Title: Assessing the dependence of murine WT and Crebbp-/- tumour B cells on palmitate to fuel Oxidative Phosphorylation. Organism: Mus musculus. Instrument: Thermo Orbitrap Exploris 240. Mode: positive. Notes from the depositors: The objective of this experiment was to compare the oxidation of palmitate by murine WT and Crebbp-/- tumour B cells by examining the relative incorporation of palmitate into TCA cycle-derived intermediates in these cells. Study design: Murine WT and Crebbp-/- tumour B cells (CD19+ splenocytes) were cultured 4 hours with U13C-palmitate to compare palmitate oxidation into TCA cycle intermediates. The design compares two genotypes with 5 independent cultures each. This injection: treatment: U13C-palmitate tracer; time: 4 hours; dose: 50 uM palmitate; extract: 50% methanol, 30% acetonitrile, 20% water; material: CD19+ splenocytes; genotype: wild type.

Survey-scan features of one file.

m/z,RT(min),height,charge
284.033,8.36,2.5e5,-
511.733,8.36,2.3e5,2
502.728,8.36,1.8e5,2
531.137,8.36,1.5e5,-
495.121,8.36,1.5e5,-
325.610,8.36,1.3e5,-
433.117,8.36,7.0e4,-
417.143,8.38,7.7e5,1
184.080,8.38,5.8e5,-
427.106,8.38,5.1e5,-
136.051,8.38,2.6e5,-
184.081,8.38,1.5e5,-
222.029,8.38,1.4e5,-
491.157,8.38,1.3e5,-
228.037,8.38,1.2e5,-
628.231,8.38,1.1e5,-
513.139,8.38,1.0e5,-
252.049,8.38,9.3e4,-
578.228,8.38,8.6e4,-
265.080,8.38,6.5e4,-
449.088,8.38,6.2e4,-
388.342,8.38,5.1e4,-
171.102,8.38,4.9e4,-
212.103,8.39,4.7e5,-
389.121,8.39,2.5e5,-
311.599,8.39,1.1e5,-
377.151,8.39,1.1e5,-
360.181,8.39,5.1e4,-
240.123,8.39,4.7e4,-
243.134,8.39,4.5e4,-
212.090,8.41,6.6e5,-
137.055,8.41,6.0e5,-
606.249,8.41,1.9e5,1
152.047,8.41,1.2e5,-
125.000,8.41,8.1e4,-
183.102,8.41,7.1e4,-
339.108,8.41,6.8e4,-
339.170,8.41,5.8e4,-
213.185,8.41,5.7e4,-
151.131,8.41,5.3e4,-
551.116,8.41,5.2e4,-
312.326,8.41,5.2e4,-
473.139,8.42,5.6e5,1
162.076,8.42,3.4e5,-
263.050,8.42,2.2e5,1
323.175,8.42,1.4e5,-
207.059,8.42,1.0e5,-
455.128,8.42,8.3e4,-
363.082,8.42,7.6e4,-
367.131,8.42,7.2e4,-
397.686,8.42,7.2e4,-
398.161,8.42,6.8e4,-
366.024,8.42,6.4e4,-
270.148,8.42,6.1e4,-
174.112,8.42,6.0e4,-
226.994,8.42,5.7e4,-
169.097,8.42,5.4e4,-
182.190,8.42,5.4e4,-
214.127,8.42,4.9e4,-
156.042,8.42,4.8e4,-
615.262,8.42,4.8e4,-
114.055,8.42,4.7e4,-
138.058,8.44,5.2e5,-
340.028,8.44,3.3e5,-
212.053,8.44,1.1e5,-
339.093,8.44,1.1e5,-
184.040,8.44,9.8e4,-
587.249,8.44,9.1e4,2
212.110,8.44,8.8e4,-
176.103,8.44,8.0e4,-
308.039,8.44,7.6e4,-
281.150,8.44,5.8e4,-
139.050,8.44,5.3e4,-
166.086,8.44,4.9e4,-
361.075,8.45,1.5e5,-
118.041,8.45,1.3e5,-
345.133,8.45,1.1e5,-
367.102,8.45,7.4e4,-
292.062,8.45,7.2e4,-
341.100,8.45,5.2e4,-
364.085,8.45,5.1e4,-
151.087,8.45,4.6e4,-
90.046,8.47,2.9e5,-
116.034,8.47,2.7e5,-
89.043,8.47,2.4e5,-
74.024,8.47,1.5e5,-
91.050,8.47,1.1e5,-
289.052,8.47,8.7e4,-
307.036,8.47,8.3e4,-
424.096,8.47,8.0e4,-
182.085,8.47,7.6e4,-
156.027,8.47,6.5e4,-
425.045,8.47,6.5e4,-
76.030,8.47,6.2e4,-
214.029,8.47,5.1e4,-
347.139,8.47,4.8e4,-
283.165,8.47,4.7e4,-
88.039,8.48,6.9e5,-
179.012,8.48,1.1e5,-
212.023,8.48,1.0e5,-
